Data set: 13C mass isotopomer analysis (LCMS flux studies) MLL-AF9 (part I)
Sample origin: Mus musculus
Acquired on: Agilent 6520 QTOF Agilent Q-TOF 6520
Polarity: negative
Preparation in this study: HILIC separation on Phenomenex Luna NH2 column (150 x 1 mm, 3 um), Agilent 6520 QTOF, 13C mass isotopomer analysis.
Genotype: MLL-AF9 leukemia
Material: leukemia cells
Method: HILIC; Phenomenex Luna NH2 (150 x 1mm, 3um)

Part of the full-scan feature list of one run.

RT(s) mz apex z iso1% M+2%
755 327.031 3.2e3 - - -
755 210.931 3.1e3 - - -
755 197.807 3.0e3 - - -
755 406.156 1.4e3 - - -
755 772.500 1.4e3 - - -
757 231.061 2.8e3 - - -
757 821.566 2.5e3 - - -
758 330.080 1.5e3 - - -
759 209.079 2.5e3 - - -
759 286.911 2.2e3 - - -
759 248.043 1.4e3 - - -
759 674.197 1.3e3 1 32 -
760 329.092 1.4e3 - - -
760 326.033 1.4e3 - - -
761 171.137 1.8e3 - - -
761 470.254 1.5e3 - - -
762 271.927 1.5e3 - - -
763 269.927 1.7e3 - - -
764 213.967 2.7e3 - - -
765 891.607 3.7e3 1 51 27
765 386.082 1.6e3 - - -
766 71.013 5.2e3 - - -
766 442.068 3.2e3 - - -
766 486.030 1.6e3 - - -
766 438.962 1.3e3 - - -
766 865.590 1.3e3 1 50 -
769 325.035 2.1e3 - - -
769 500.046 1.2e3 - - -
770 514.067 1.4e3 - - -
771 514.064 1.7e3 - - -
772 318.088 1.6e3 - - -
772 207.005 1.3e3 - - -
773 417.001 2.3e3 - - -
773 400.096 1.9e3 - - -
774 905.622 3.4e3 1 61 29
774 150.057 1.9e3 - - -
774 375.022 1.3e3 - - -
775 528.078 3.8e3 1 18 -
775 228.044 2.2e3 - - -
775 353.037 1.7e3 - - -
775 550.060 1.6e3 - - -
775 375.017 1.4e3 - - -
776 888.576 1.2e3 - - -
777 227.983 4.6e3 - - -
777 331.056 2.7e3 - - -
777 208.012 1.8e3 - - -
777 129.090 1.3e3 - - -
781 283.944 2.3e3 - - -
781 211.076 1.2e3 - - -
782 285.940 1.7e3 - - -
783 822.563 1.4e3 - - -
784 399.051 2.2e3 - - -
785 288.067 1.4e3 - - -
785 329.094 1.4e3 - - -
786 329.090 1.8e3 - - -
786 259.923 1.3e3 - - -
787 260.022 2.5e3 - - -
788 505.066 1.4e3 - - -
788 195.034 1.3e3 - - -
790 249.030 5.4e3 - - -
790 312.907 1.7e3 - - -
790 772.514 1.5e3 - - -
791 304.064 1.8e3 - - -
791 233.924 1.7e3 - - -
791 515.149 1.3e3 - - -
792 445.216 1.2e3 - - -
793 327.029 3.3e3 - - -
793 465.141 2.1e3 - - -
794 576.029 4.7e3 1 27 43
794 636.226 2.8e3 - - -
794 698.076 2.0e3 1 33 47
794 778.017 1.9e3 1 35 88
794 328.040 1.5e3 - - -
794 501.260 1.2e3 - - -
795 705.989 3.1e3 - - -
795 390.127 1.5e3 - - -
795 562.032 1.5e3 - - -
795 317.094 1.5e3 - - -
795 544.068 1.5e3 - - -
795 195.030 1.2e3 - - -
796 274.051 3.1e3 1 26 -
797 637.214 2.3e3 - - -
797 261.056 1.4e3 - - -
797 176.983 1.3e3 - - -
797 333.103 1.2e3 - - -
798 473.081 5.8e3 1 19 -
798 520.110 3.9e3 - - -
798 603.016 2.3e3 - - -
798 311.185 1.8e3 - - -
798 330.080 1.8e3 - - -
798 605.013 1.5e3 - - -
798 472.245 1.4e3 - - -
798 495.063 1.3e3 - - -
798 474.235 1.2e3 - - -
799 547.082 2.6e3 - - -
799 529.284 1.5e3 - - -
800 271.153 2.4e3 - - -
800 487.276 1.8e3 - - -
800 488.099 1.5e3 - - -
801 345.089 4.3e3 - - -
